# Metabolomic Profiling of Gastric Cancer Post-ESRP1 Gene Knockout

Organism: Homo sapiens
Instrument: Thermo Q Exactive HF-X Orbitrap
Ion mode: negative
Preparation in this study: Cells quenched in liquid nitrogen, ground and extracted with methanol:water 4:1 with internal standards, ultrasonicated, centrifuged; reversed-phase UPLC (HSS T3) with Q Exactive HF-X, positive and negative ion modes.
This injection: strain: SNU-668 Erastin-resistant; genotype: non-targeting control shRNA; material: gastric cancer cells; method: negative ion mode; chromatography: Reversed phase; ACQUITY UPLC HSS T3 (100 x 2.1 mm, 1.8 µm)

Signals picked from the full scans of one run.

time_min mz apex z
0.01 134.8639 3.0e6 -
0.01 207.9181 2.7e6 -
0.01 196.8937 2.3e6 -
0.01 290.8030 1.8e6 -
0.01 105.9348 1.5e6 -
0.01 310.8646 1.5e6 -
0.01 136.8622 1.4e6 -
0.01 353.8482 1.4e6 -
0.01 252.8293 1.3e6 -
0.01 199.8862 1.3e6 -
0.01 307.8557 1.3e6 -
0.01 388.7307 1.2e6 -
0.01 343.8194 1.0e6 -
0.01 340.8538 1.0e6 -
0.01 87.9242 9.9e5 -
0.01 104.9270 8.7e5 -
0.01 320.7947 8.0e5 -
0.01 194.9237 7.9e5 -
0.01 94.9159 5.8e5 -
0.01 442.8073 4.3e5 -
0.02 338.8585 2.8e6 -
0.02 288.8061 2.5e6 -
0.02 231.9313 2.2e6 -
0.02 144.9424 1.4e6 -
0.02 189.9310 1.3e6 -
0.02 450.8384 1.2e6 -
0.02 90.9324 9.7e5 -
0.02 106.9426 9.6e5 -
0.02 240.9105 7.0e5 -
0.02 119.9141 5.7e5 -
0.02 307.8668 4.8e5 -
0.02 145.9408 4.4e5 -
0.02 187.9281 4.4e5 -
0.02 100.9524 4.1e5 -
0.02 191.9276 7.9e5 -
0.02 153.8991 7.2e5 -
0.02 315.8038 4.1e5 -
0.02 297.8378 3.0e5 -
0.02 289.7953 5.3e5 -
0.02 304.7769 3.9e5 -
0.03 214.8795 1.4e6 -
0.03 185.8649 5.8e5 -
0.03 221.9024 5.4e5 -
0.03 186.9332 4.0e5 -
0.03 191.8544 1.0e6 -
0.03 158.8458 1.8e6 -
0.03 296.7433 4.6e5 -
0.03 300.7374 3.0e5 -
0.04 117.9276 1.0e6 -
0.04 284.8510 5.2e5 -
0.04 265.8508 3.4e5 -
0.05 187.8728 1.3e6 -
0.05 159.8592 1.2e6 -
0.05 161.8489 4.8e5 -
0.05 219.8449 3.4e5 -
0.06 217.8650 2.2e6 -
0.06 157.8621 1.7e6 -
0.06 203.8438 9.4e5 -
0.06 211.8303 4.4e5 -
0.06 219.8620 3.1e5 -
0.06 193.8149 2.0e6 -
0.06 111.0189 1.3e6 -
0.06 118.9258 1.2e6 -
0.06 198.8077 9.6e5 -
0.06 223.8483 7.7e5 -
0.06 163.8460 4.8e5 -
0.07 196.8107 7.4e5 -
0.07 203.7985 4.2e5 -
0.07 241.7575 2.9e5 -
0.08 290.8534 4.1e5 -
0.08 136.8936 2.8e5 -
0.09 173.9254 2.0e6 -
0.09 165.8936 1.1e6 -
0.09 119.9065 4.6e5 -
0.09 217.8535 3.5e5 -
0.09 208.8245 3.1e5 -
0.09 163.8965 3.4e6 -
0.09 135.8938 2.8e5 -
0.09 153.8676 2.1e6 -
0.09 118.9258 1.7e6 1
0.09 216.8532 1.7e6 -
0.09 230.9084 1.1e6 1
0.09 174.8863 6.9e5 -
0.09 164.8387 3.0e5 -
0.09 297.7329 2.9e5 -
0.10 114.9330 3.0e6 -
0.10 111.0189 1.3e6 -
0.10 136.8907 8.0e5 -
0.10 174.8738 3.1e5 -
0.10 100.9248 2.9e5 -
0.10 134.8936 2.4e6 -
0.10 155.8646 1.4e6 -
0.10 256.8460 3.0e5 -
0.11 99.9247 2.0e6 -
0.11 220.8795 1.0e6 1
0.11 132.9224 8.6e5 -
0.11 162.8415 3.5e5 -
0.11 212.8479 3.5e5 -
0.11 194.9052 3.3e5 -
0.11 164.8968 3.8e5 -
0.11 261.8507 3.4e5 -
0.12 225.8968 8.2e5 -
0.12 207.9306 2.0e6 -
0.12 144.9225 1.4e6 -
0.12 111.0189 1.3e6 -
0.12 235.9257 1.2e6 -
0.12 100.9325 1.0e6 -
0.12 441.6803 6.1e5 -
0.12 118.9317 6.0e5 -
0.12 439.6833 5.0e5 -
0.12 197.8596 4.2e5 -
0.12 98.9548 3.7e5 -
0.12 443.6772 3.5e5 -
0.12 195.8618 3.3e5 -
0.12 184.9152 3.2e5 -
0.12 197.9017 9.4e5 -
0.13 210.8507 3.8e5 -
0.13 241.7930 3.3e5 -
0.14 176.8834 2.9e5 -
0.15 130.9826 1.2e6 -
0.15 130.0863 1.2e6 -
0.15 92.9268 1.1e6 -
0.16 199.8987 3.4e5 -
0.16 80.9737 1.5e6 -
0.16 102.9557 1.3e6 -
0.16 221.8512 7.0e5 -
0.18 102.9557 1.4e6 -
0.18 227.8939 2.9e5 -
0.18 89.0386 2.8e5 -
0.21 197.7536 2.8e5 -
0.23 80.9737 1.5e6 -
0.25 92.9269 1.3e6 -
0.26 118.9258 6.2e5 -
0.27 89.0074 2.8e5 -
0.28 128.8911 6.6e5 -
0.28 119.9459 3.3e5 -
0.29 82.9708 7.1e5 -
0.32 117.9276 1.8e6 -
0.33 164.9264 1.1e6 -
0.33 91.0187 6.5e5 -
0.33 80.9738 1.5e6 -
0.33 118.9258 4.8e5 -
0.33 90.9992 2.9e5 -
0.34 92.9269 1.4e6 -
0.34 166.9235 3.5e5 -
0.35 174.9553 1.9e6 -
0.35 94.9239 9.8e5 -
0.35 154.8976 4.1e5 -
0.36 155.9102 3.2e5 -
0.37 128.8911 6.6e5 -
0.37 118.9258 4.3e5 -
0.38 197.8601 3.0e5 -
0.38 130.8882 7.3e5 -
0.38 288.9362 3.4e5 -
0.38 132.8854 3.4e5 -
0.39 304.9085 3.7e5 -
0.39 110.9249 8.8e5 1
0.39 142.9143 7.6e5 -
0.39 265.8770 3.9e5 -
0.39 197.7568 3.4e5 -
0.39 89.0079 2.8e5 -
0.39 252.9010 3.4e6 1
0.39 255.8219 1.4e6 -
0.39 257.8189 1.4e6 -
0.39 155.8646 1.1e6 -
0.39 256.8955 1.0e6 1
0.39 376.9099 9.7e5 1
0.39 230.9084 8.1e5 1
0.39 152.9434 7.3e5 -
0.39 165.9390 6.5e5 -
0.39 275.9058 5.8e5 1
0.39 259.8160 5.7e5 -
0.39 164.9341 5.4e5 -
0.39 242.8722 5.4e5 1
0.39 366.8811 4.2e5 1
0.39 104.9588 4.1e5 -
0.39 500.9170 3.3e5 -
0.39 169.8332 3.0e5 -
0.39 124.8902 2.8e5 -
0.40 215.8680 3.4e6 -
0.40 170.8324 3.1e6 -
0.40 168.8354 2.2e6 -
0.40 153.8676 1.8e6 -
0.40 120.9538 1.8e6 1
0.40 149.9495 1.8e6 1
0.40 386.9387 1.6e6 1
0.40 172.8292 1.6e6 -
0.40 175.9679 1.1e6 1
0.40 289.9488 9.7e5 -
0.40 234.9347 8.3e5 -
0.40 279.9201 8.0e5 1
0.40 266.9245 7.8e5 -
0.40 236.9316 5.4e5 -
0.40 92.9588 3.8e5 -
0.40 206.9077 3.0e5 -
0.40 216.9366 2.9e6 1
0.40 340.9458 1.5e6 1
0.40 104.9527 9.5e5 -
0.40 244.9637 8.9e5 1
0.40 330.9171 8.2e5 -
0.40 114.9876 8.0e5 -
0.40 174.8281 7.1e5 -
0.40 373.0584 5.9e5 -
0.40 398.9042 4.6e5 -
0.40 126.8799 4.2e5 -
0.40 251.0467 3.4e5 -
0.40 208.9050 3.1e5 -
0.41 259.0784 2.7e6 1
0.41 284.9244 2.0e6 -
0.41 352.9117 1.9e6 -
0.41 132.9224 1.8e6 -
0.41 144.9225 1.7e6 -
0.41 408.9331 1.7e6 1
0.41 102.9876 1.2e6 -
0.41 354.9086 9.7e5 -
0.41 476.9201 9.4e5 -
0.41 286.9216 8.7e5 -
0.41 368.9986 5.9e5 -
0.41 132.8668 5.1e5 -
0.41 544.9074 4.9e5 -
0.41 116.9198 4.6e5 -
0.41 245.0627 3.1e5 -
0.42 378.9143 3.0e6 -
0.42 430.9275 2.2e6 -
0.42 310.9272 1.6e6 -
0.42 327.0656 1.4e6 -
0.42 129.9748 1.2e6 -
0.42 338.9884 1.2e6 -
0.42 446.9015 1.1e6 -
0.42 498.9149 1.1e6 -
0.42 374.9060 9.5e5 -
0.42 514.8885 9.0e5 -
0.42 582.8762 8.0e5 -
0.42 395.0528 7.8e5 -
0.42 566.9023 7.6e5 -
0.42 650.8637 6.7e5 -
0.42 634.8894 6.6e5 -
0.42 242.9395 6.5e5 -
0.42 394.8883 5.9e5 -
0.42 458.8677 5.7e5 -
0.42 360.9705 4.9e5 -
0.42 510.8807 3.8e5 -
0.42 400.9088 3.8e6 -
0.42 452.9221 3.3e6 -
0.42 468.8959 3.1e6 -
0.42 536.8830 2.4e6 -
0.42 520.9091 2.0e6 -
0.42 604.8706 1.7e6 -
0.42 349.0604 1.3e6 -
0.42 281.0729 1.2e6 -
0.42 484.8697 1.2e6 -
0.42 552.8569 1.1e6 -
0.42 588.8965 1.1e6 -
0.42 620.8444 1.1e6 -
0.42 417.0475 9.4e5 -
0.42 688.8321 7.4e5 -
0.42 672.8583 6.9e5 -
0.42 485.0347 5.5e5 -
0.42 526.8547 4.9e5 -
0.42 433.0211 4.9e5 -
0.42 157.0110 4.6e5 -
0.42 365.0340 4.4e5 -
0.42 568.9955 3.9e5 -
0.42 553.0219 3.9e5 -
0.42 501.0084 3.5e5 -
0.42 678.8056 3.4e5 -
0.42 390.9010 3.1e6 -
0.42 458.8881 1.7e6 -
0.42 196.9464 1.5e6 -
0.42 348.8955 1.4e6 -
0.42 232.9317 1.4e6 -
0.42 300.9194 1.2e6 -
0.42 416.8828 1.2e6 -
0.42 542.8508 1.0e6 -
0.42 368.9063 9.4e5 -
0.42 280.9082 8.4e5 -
0.42 210.9495 8.2e5 -
0.42 632.8190 7.1e5 -
0.42 334.9191 4.5e5 -
0.42 266.9321 3.7e5 -
0.42 146.1007 3.5e5 -
0.43 406.8748 2.9e6 -
0.43 300.9317 2.7e6 -
0.43 186.9383 2.0e6 -
0.43 316.9056 1.9e6 -
0.43 474.8618 1.9e6 -
0.43 328.8795 1.5e6 -
0.43 333.0590 1.4e6 -
0.43 354.8614 1.3e6 -
0.43 306.8977 1.2e6 -
0.43 352.9023 1.2e6 -
0.43 357.0202 1.1e6 -
0.43 490.8358 1.1e6 -
0.43 259.0224 1.0e6 -
0.43 344.8532 1.0e6 -
0.43 422.8490 9.9e5 -
0.43 396.8666 9.7e5 -
0.43 390.8590 8.5e5 -
0.43 374.8851 8.4e5 -
0.43 199.0694 7.6e5 -
0.43 558.8239 7.2e5 -
0.43 228.9493 6.9e5 -
0.43 286.8742 6.3e5 -
0.43 278.9374 4.6e5 -
0.43 96.9643 4.4e5 -
0.43 272.8983 3.8e5 -
0.43 229.0593 3.6e5 -
0.43 146.9456 3.6e5 -
0.43 275.0175 2.9e5 -
0.43 284.9159 3.4e6 -
0.43 238.9314 3.0e6 -
0.43 312.8850 2.7e6 -
0.43 328.8588 2.4e6 -
0.43 306.9189 2.0e6 -
0.43 336.8872 1.7e6 -
0.43 380.8721 1.4e6 -
0.43 322.8929 1.4e6 -
0.43 396.8456 1.2e6 -
0.43 260.8922 1.1e6 -
0.43 300.8901 1.1e6 -
0.43 240.9285 1.0e6 -
0.43 330.8560 9.2e5 -
0.43 464.8332 8.8e5 -
0.43 314.8820 8.4e5 -
0.43 390.8797 7.8e5 -
0.43 308.9160 7.3e5 -
0.43 412.8192 7.0e5 -
0.43 448.8593 6.7e5 -
0.43 324.8899 5.8e5 -
0.43 238.9102 4.9e5 -
0.43 532.8205 4.4e5 -
0.43 406.8533 3.7e5 -
0.43 466.8300 3.3e5 -
0.44 104.0342 3.6e6 -
0.44 260.8715 2.7e6 -
0.44 170.9435 2.2e6 -
0.44 96.9868 1.7e6 -
0.44 318.8299 1.6e6 -
0.44 296.8900 1.5e6 -
0.44 302.8561 1.5e6 -
0.44 246.8945 1.5e6 -
0.44 203.0563 1.3e6 -
0.44 306.8768 1.2e6 -
0.44 224.9124 1.2e6 -
0.44 290.9031 1.1e6 -
0.44 262.8687 1.1e6 -
0.44 298.8871 1.0e6 -
0.44 344.8326 8.2e5 -
0.44 342.8739 8.2e5 -
0.44 278.8582 7.5e5 -
0.44 172.9406 7.3e5 -
0.44 256.9028 6.9e5 -
0.44 380.8513 6.2e5 -
0.44 176.9095 5.4e5 -
0.44 308.8740 5.3e5 -
0.44 182.9285 3.0e5 -
0.45 225.0612 3.6e6 -
0.45 120.9267 2.5e6 -
0.45 228.9025 2.3e6 -
0.45 236.8656 2.2e6 -
0.45 250.8426 2.1e6 -
0.45 160.9146 1.8e6 -
0.45 304.8324 1.7e6 -
0.45 302.8353 1.7e6 -
0.45 252.8398 1.7e6 -
0.45 278.8297 1.6e6 -
0.45 244.8767 1.6e6 -
0.45 296.8480 1.4e6 -
0.45 238.8893 1.3e6 -
0.45 179.0554 1.2e6 -
0.45 246.8738 1.2e6 -
0.45 286.8614 1.2e6 -
0.45 280.8741 1.0e6 -
0.45 298.8451 9.9e5 -
0.45 370.8013 7.6e5 -
0.45 282.8712 6.4e5 -
0.45 430.7567 5.4e5 -
0.45 186.9176 5.0e5 -
0.45 240.8865 5.0e5 -
0.45 372.7985 4.6e5 -
0.45 223.9938 4.5e5 -
0.45 163.9902 2.3e6 -
0.45 294.8036 2.1e6 -
0.45 212.0203 1.6e6 -
0.45 220.8707 1.5e6 -
0.45 310.7982 1.5e6 -
0.45 218.8737 1.4e6 -
0.45 308.8013 1.4e6 -
0.45 292.8272 1.3e6 -
0.45 236.8448 1.3e6 -
0.45 234.8477 1.3e6 -
0.45 368.7562 1.2e6 -
0.45 294.8241 1.2e6 -
0.45 366.7596 1.1e6 -
0.45 384.7306 1.1e6 -
0.45 298.7515 1.0e6 -
0.45 276.8324 9.7e5 -
0.45 500.6476 9.6e5 -
0.45 138.9200 8.8e5 -
0.45 110.0713 8.7e5 -
